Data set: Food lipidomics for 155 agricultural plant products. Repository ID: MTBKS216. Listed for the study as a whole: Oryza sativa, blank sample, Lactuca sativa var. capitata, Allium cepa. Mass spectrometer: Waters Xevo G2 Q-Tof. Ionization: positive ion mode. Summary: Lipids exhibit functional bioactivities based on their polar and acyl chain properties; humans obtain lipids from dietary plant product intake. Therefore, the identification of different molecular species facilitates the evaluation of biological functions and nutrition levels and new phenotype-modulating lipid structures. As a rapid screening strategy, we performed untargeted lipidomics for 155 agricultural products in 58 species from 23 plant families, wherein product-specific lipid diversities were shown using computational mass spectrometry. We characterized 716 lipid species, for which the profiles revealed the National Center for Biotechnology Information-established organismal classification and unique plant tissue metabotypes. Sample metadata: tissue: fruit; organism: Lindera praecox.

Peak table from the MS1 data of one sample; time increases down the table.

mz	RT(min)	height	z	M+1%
988.827	9.78	4.3e2	-	-
190.963	9.78	3.8e2	-	-
691.500	9.78	7.0e2	-	-
688.491	9.78	5.5e2	-	-
838.760	9.78	2.8e2	-	-
167.034	9.79	4.2e2	-	-
673.465	9.79	4.0e2	-	-
114.093	9.79	3.7e2	-	-
427.373	9.79	4.1e2	-	-
714.505	9.80	1.3e3	1	54
301.215	9.80	4.5e2	-	-
1425.414	9.80	6.9e2	-	-
1025.925	9.80	6.4e2	-	-
1010.901	9.80	3.1e2	-	-
1023.908	9.81	8.2e2	-	-
872.582	9.81	4.2e2	-	-
1021.862	9.81	3.6e2	-	-
716.515	9.81	3.1e2	-	-
697.477	9.81	4.9e2	-	-
1429.364	9.82	3.5e2	-	-
695.453	9.83	2.9e2	-	-
712.494	9.83	2.8e2	-	-
971.912	9.83	4.2e2	-	-
802.633	9.84	2.9e2	-	-
714.487	9.84	5.0e2	-	-
1012.943	9.84	4.9e2	-	-
427.373	9.84	4.3e2	-	-
673.465	9.84	3.0e2	-	-
391.283	9.84	1.2e3	-	-
932.858	9.84	3.0e2	-	-
128.106	9.85	7.2e2	-	-
1011.899	9.85	6.2e2	1	95
1540.419	9.85	6.1e2	-	-
691.509	9.85	5.8e2	-	-
944.863	9.85	5.7e2	-	-
872.563	9.85	4.7e2	-	-
688.501	9.85	3.0e2	-	-
973.879	9.85	2.8e2	-	-
188.958	9.85	6.8e2	-	-
427.379	9.85	3.2e2	-	-
716.519	9.86	5.8e2	-	-
114.092	9.86	4.3e2	-	-
715.502	9.86	3.9e2	-	-
1021.898	9.86	3.4e2	-	-
712.485	9.86	4.3e2	-	-
715.527	9.86	3.6e2	-	-
1506.380	9.86	3.4e2	-	-
1545.470	9.87	4.8e2	-	-
129.099	9.87	3.1e2	-	-
1505.407	9.87	1.3e3	-	-
149.931	9.87	6.4e2	-	-
1547.452	9.87	4.4e2	-	-
873.578	9.87	3.4e2	-	-
1544.431	9.88	7.8e2	1	45
1539.446	9.88	5.4e2	-	-
397.384	9.89	7.0e2	-	-
147.930	9.89	6.2e2	-	-
279.157	9.89	5.9e2	-	-
190.960	9.89	4.3e2	-	-
155.116	9.89	3.9e2	-	-
576.505	9.89	3.4e2	-	-
209.080	9.89	3.2e2	-	-
673.479	9.89	3.1e2	-	-
1507.400	9.90	3.0e2	-	-
933.853	9.91	1.5e3	-	-
1542.415	9.91	1.3e3	-	-
170.129	9.91	1.1e3	-	-
137.107	9.91	4.6e2	-	-
575.498	9.92	7.6e2	-	-
171.150	9.92	4.9e2	-	-
129.103	9.92	3.2e2	-	-
151.120	9.93	5.4e2	-	-
975.903	9.93	3.4e2	-	-
1539.423	9.93	9.7e2	-	-
934.864	9.93	5.6e2	-	-
714.510	9.94	1.1e3	-	-
1502.240	9.94	3.8e2	-	-
717.459	9.94	3.0e2	-	-
1542.444	9.95	9.1e2	1	126
691.518	9.95	6.6e2	-	-
397.377	9.95	4.5e2	-	-
959.873	9.95	4.5e2	-	-
973.892	9.95	4.3e2	1	89
1035.935	9.95	3.4e2	-	-
398.386	9.95	3.0e2	-	-
190.955	9.95	7.7e2	-	-
199.175	9.95	3.8e2	-	-
188.959	9.96	9.4e2	-	-
691.494	9.96	4.2e2	-	-
392.292	9.96	3.2e2	-	-
517.294	9.96	3.0e2	-	-
697.461	9.96	3.0e2	-	-
188.956	9.96	9.0e2	-	-
170.127	9.96	8.7e2	-	-
1034.917	9.96	4.4e2	-	-
183.149	9.96	3.8e2	-	-
1543.405	9.96	3.7e2	-	-
301.218	9.96	3.3e2	-	-
958.882	9.97	8.7e2	-	-
149.932	9.97	7.8e2	-	-
575.499	9.97	4.2e2	-	-
719.451	9.97	4.1e2	-	-
958.864	9.98	7.2e2	-	-
782.571	9.98	3.6e2	-	-
169.134	9.98	8.5e2	-	-
716.512	9.98	6.4e2	-	-
715.514	9.98	7.1e2	-	-
190.961	9.98	6.4e2	-	-
128.107	9.98	5.5e2	-	-
688.482	9.98	4.4e2	-	-
128.109	9.99	5.0e2	-	-
695.461	10.00	7.1e2	1	33
171.147	10.00	3.5e2	-	-
129.106	10.00	3.3e2	-	-
149.934	10.00	9.2e2	-	-
142.124	10.00	4.9e2	-	-
151.124	10.00	4.3e2	-	-
158.151	10.00	2.9e2	-	-
871.570	10.01	1.1e3	-	-
959.857	10.01	3.1e2	-	-
427.368	10.01	2.8e2	-	-
139.123	10.01	6.4e2	-	-
712.484	10.01	5.8e2	-	-
1503.358	10.02	6.0e2	-	-
183.145	10.02	3.8e2	-	-
427.394	10.02	2.9e2	-	-
170.129	10.02	1.1e3	-	-
691.509	10.02	5.3e2	-	-
397.378	10.02	3.4e2	-	-
872.574	10.03	6.2e2	1	25
111.095	10.04	3.3e2	-	-
111.090	10.04	6.4e2	-	-
391.280	10.05	1.0e3	-	-
714.519	10.05	6.8e2	-	-
125.107	10.05	4.7e2	-	-
128.108	10.05	4.5e2	-	-
996.888	10.05	4.2e2	-	-
279.159	10.05	3.6e2	-	-
576.510	10.05	3.4e2	-	-
188.963	10.05	5.8e2	-	-
692.501	10.05	4.5e2	-	-
575.510	10.05	3.4e2	-	-
190.960	10.06	6.6e2	-	-
716.521	10.06	5.3e2	-	-
118.092	10.06	3.4e2	-	-
114.090	10.06	3.4e2	-	-
188.953	10.06	4.5e2	-	-
717.513	10.06	3.4e2	-	-
599.502	10.07	3.1e2	-	-
871.580	10.08	7.3e2	-	-
167.032	10.09	3.1e2	-	-
691.510	10.09	4.9e2	-	-
692.519	10.09	4.1e2	-	-
167.036	10.09	3.4e2	-	-
958.880	10.10	9.5e2	1	41
715.514	10.10	5.2e2	-	-
128.106	10.10	4.8e2	-	-
1501.425	10.10	3.7e2	-	-
999.937	10.10	3.5e2	-	-
149.024	10.10	9.1e2	-	-
301.220	10.10	4.4e2	-	-
716.485	10.10	3.0e2	-	-
712.479	10.10	5.9e2	-	-
1025.896	10.10	4.1e2	-	-
1025.919	10.11	7.2e2	-	-
427.374	10.11	6.4e2	-	-
959.872	10.11	5.5e2	-	-
714.503	10.11	1.3e3	-	-
151.122	10.11	4.0e2	-	-
1026.934	10.12	1.1e3	1	57
690.499	10.12	1.1e3	-	-
190.958	10.12	7.4e2	-	-
987.913	10.12	4.9e2	-	-
149.927	10.12	7.4e2	-	-
688.477	10.12	5.6e2	-	-
279.158	10.13	3.2e2	-	-
391.279	10.13	1.3e3	-	-
697.460	10.13	3.8e2	-	-
217.108	10.13	3.3e2	-	-
692.532	10.13	3.1e2	-	-
782.556	10.13	3.0e2	-	-
695.464	10.14	6.8e2	-	-
111.094	10.14	5.8e2	-	-
673.472	10.14	4.0e2	-	-
575.507	10.14	5.2e2	-	-
251.179	10.14	3.2e2	-	-
717.444	10.14	3.1e2	-	-
674.488	10.14	2.9e2	-	-
129.104	10.15	6.1e2	-	-
171.150	10.15	5.0e2	-	-
715.505	10.15	4.4e2	-	-
946.877	10.16	1.3e3	1	62
1013.911	10.16	6.1e2	-	-
155.118	10.16	4.3e2	-	-
989.915	10.16	3.2e2	-	-
169.133	10.17	9.6e2	-	-
712.486	10.17	5.4e2	-	-
151.123	10.17	3.7e2	-	-
1025.923	10.17	5.1e2	1	85
716.517	10.17	3.6e2	-	-
974.894	10.17	3.0e2	-	-
129.100	10.17	4.8e2	-	-
199.172	10.17	4.1e2	-	-
147.932	10.18	9.9e2	-	-
719.467	10.18	3.9e2	-	-
688.490	10.19	3.7e2	-	-
427.368	10.19	3.7e2	-	-
973.901	10.19	2.9e2	-	-
872.564	10.19	5.2e2	-	-
692.520	10.19	4.7e2	-	-
697.472	10.20	5.5e2	1	39
908.873	10.20	4.8e2	-	-
1498.396	10.20	2.9e2	-	-
690.509	10.20	1.5e3	-	-
114.091	10.20	5.6e2	-	-
802.631	10.20	4.4e2	-	-
139.125	10.20	4.9e2	-	-
188.204	10.20	4.2e2	-	-
695.458	10.21	4.2e2	-	-
158.153	10.21	3.1e2	-	-
183.150	10.22	5.2e2	-	-
125.104	10.22	4.8e2	-	-
714.500	10.22	1.1e3	-	-
171.150	10.22	4.6e2	-	-
199.177	10.22	3.5e2	-	-
128.111	10.22	2.8e2	-	-
156.138	10.22	2.8e2	-	-
872.556	10.23	4.7e2	-	-
139.121	10.23	3.4e2	-	-
155.116	10.23	5.9e2	-	-
872.579	10.23	3.4e2	-	-
716.728	10.23	3.1e2	-	-
427.375	10.24	5.6e2	-	-
714.509	10.25	1.0e3	1	66
301.216	10.25	4.7e2	-	-
392.285	10.25	3.9e2	-	-
719.452	10.25	3.3e2	-	-
691.503	10.25	6.3e2	-	-
190.957	10.26	6.7e2	-	-
716.520	10.26	4.3e2	-	-
167.038	10.26	3.1e2	-	-
128.107	10.27	4.0e2	-	-
695.465	10.27	3.2e2	-	-
1579.436	10.28	1.0e3	-	-
183.148	10.28	4.9e2	-	-
129.104	10.29	4.6e2	-	-
935.865	10.29	4.1e2	-	-
691.509	10.30	4.7e2	-	-
190.960	10.31	5.8e2	-	-
1580.429	10.31	4.9e2	-	-
129.107	10.31	6.0e2	-	-
183.151	10.31	4.1e2	-	-
158.155	10.32	5.0e2	-	-
147.933	10.32	9.3e2	-	-
427.373	10.32	7.9e2	-	-
871.568	10.32	7.8e2	-	-
712.477	10.32	3.4e2	-	-
696.453	10.33	5.2e2	-	-
139.125	10.33	2.8e2	-	-
695.448	10.34	5.1e2	-	-
279.160	10.34	4.2e2	-	-
338.342	10.34	3.5e2	-	-
715.512	10.34	6.0e2	-	-
872.576	10.34	4.5e2	-	-
998.927	10.34	4.4e2	-	-
934.869	10.34	4.0e2	-	-
575.499	10.34	4.9e2	-	-
998.906	10.35	5.2e2	1	73
125.108	10.35	3.4e2	-	-
149.029	10.35	3.6e2	-	-
167.034	10.36	3.1e2	-	-
301.218	10.36	3.9e2	-	-
142.121	10.36	3.4e2	-	-
279.093	10.36	2.9e2	-	-
149.023	10.37	8.7e2	-	-
999.899	10.37	5.3e2	-	-
712.481	10.37	4.3e2	-	-
575.487	10.37	3.7e2	-	-
450.359	10.37	3.2e2	-	-
167.038	10.38	4.0e2	-	-
1573.386	10.38	6.6e2	-	-
1001.925	10.38	5.5e2	-	-
151.115	10.39	8.2e2	-	-
190.964	10.39	4.2e2	-	-
695.458	10.39	7.1e2	-	-
693.529	10.39	2.9e2	-	-
714.508	10.40	1.1e3	-	-
1573.444	10.40	8.1e2	-	-
1574.423	10.40	1.0e3	-	-
427.377	10.40	6.5e2	-	-
962.895	10.40	7.5e2	-	-
139.121	10.40	4.9e2	-	-
719.467	10.40	4.3e2	-	-
137.106	10.40	3.4e2	-	-
167.034	10.41	3.1e2	-	-
697.475	10.41	2.9e2	-	-
690.500	10.41	1.1e3	-	-
1575.462	10.41	4.7e2	-	-
301.211	10.41	4.2e2	-	-
279.157	10.41	3.5e2	-	-
207.157	10.41	3.0e2	-	-
1578.405	10.42	3.4e2	-	-
151.124	10.42	3.2e2	-	-
1576.386	10.42	7.5e2	-	-
715.510	10.42	5.0e2	1	68
575.495	10.42	5.0e2	-	-
1002.926	10.42	4.4e2	-	-
922.869	10.42	3.0e2	-	-
155.121	10.42	2.9e2	-	-
575.518	10.43	3.1e2	-	-
1001.906	10.43	3.1e2	-	-
871.580	10.43	8.0e2	-	-
139.127	10.44	5.3e2	-	-
125.108	10.44	4.8e2	-	-
961.906	10.45	1.1e3	-	-
986.923	10.45	4.4e2	-	-
171.149	10.45	4.4e2	-	-
1573.452	10.45	3.3e2	-	-
988.918	10.45	2.9e2	1	82
190.956	10.45	6.0e2	-	-
712.482	10.46	3.8e2	-	-
691.517	10.46	5.8e2	-	-
987.922	10.46	3.1e2	-	-
575.509	10.46	3.0e2	-	-
1574.449	10.46	4.3e2	-	-
715.496	10.46	3.9e2	-	-
693.444	10.46	3.9e2	-	-
715.522	10.47	3.5e2	-	-
207.158	10.48	3.5e2	-	-
695.455	10.48	5.8e2	-	-
183.148	10.48	5.0e2	-	-
392.280	10.48	3.5e2	-	-
427.381	10.48	3.4e2	-	-
1002.947	10.49	4.3e2	-	-
155.117	10.49	4.0e2	-	-
129.106	10.49	3.3e2	-	-
716.534	10.49	3.2e2	-	-
690.507	10.49	1.3e3	1	32
872.568	10.49	4.6e2	-	-
960.869	10.49	3.3e2	-	-
170.128	10.50	1.3e3	-	-
714.520	10.50	9.6e2	-	-
712.468	10.50	3.6e2	-	-
719.458	10.50	3.1e2	-	-
948.902	10.51	5.9e2	-	-
392.290	10.51	5.9e2	-	-
427.377	10.51	5.6e2	-	-
167.033	10.51	5.6e2	-	-
712.499	10.51	3.5e2	1	57
206.151	10.51	3.4e2	-	-
1574.417	10.51	3.1e2	-	-
190.958	10.52	8.5e2	-	-
673.491	10.52	4.6e2	-	-
872.583	10.52	4.4e2	-	-
695.460	10.52	4.2e2	-	-
279.160	10.52	3.2e2	-	-
697.466	10.52	3.1e2	-	-
716.520	10.52	4.8e2	-	-
188.957	10.53	6.2e2	-	-
714.506	10.53	9.6e2	-	-
575.496	10.53	3.4e2	-	-
279.155	10.54	5.5e2	-	-
688.491	10.54	3.2e2	-	-
139.125	10.54	3.8e2	-	-
206.152	10.54	3.1e2	-	-
169.134	10.55	1.0e3	-	-
114.091	10.55	4.4e2	-	-
873.571	10.55	4.1e2	-	-
871.575	10.56	1.1e3	-	-
695.482	10.56	3.0e2	-	-
716.521	10.56	4.2e2	-	-
219.172	10.56	3.4e2	-	-
1054.971	10.56	3.1e2	-	-
118.086	10.57	3.4e2	-	-
149.018	10.57	3.1e2	-	-
936.890	10.57	2.9e2	-	-
188.956	10.57	7.8e2	-	-
1012.911	10.57	4.7e2	-	-
199.172	10.57	3.0e2	-	-
167.033	10.58	3.6e2	-	-
697.459	10.58	3.3e2	-	-
158.151	10.58	4.2e2	-	-
338.339	10.58	4.0e2	-	-
111.092	10.59	8.3e2	-	-
301.213	10.59	4.2e2	-	-
155.115	10.59	2.9e2	-	-
188.958	10.60	6.4e2	-	-
392.291	10.60	4.0e2	-	-
696.472	10.61	3.2e2	-	-
149.933	10.61	6.7e2	-	-
419.310	10.62	3.9e2	-	-
155.119	10.62	3.0e2	-	-
872.587	10.62	3.0e2	-	-
689.496	10.63	2.9e2	-	-
167.037	10.64	3.5e2	-	-
673.486	10.64	7.2e2	-	-
190.958	10.64	7.0e2	-	-
691.514	10.64	5.3e2	-	-
427.374	10.65	3.7e2	-	-
936.907	10.65	5.0e2	-	-
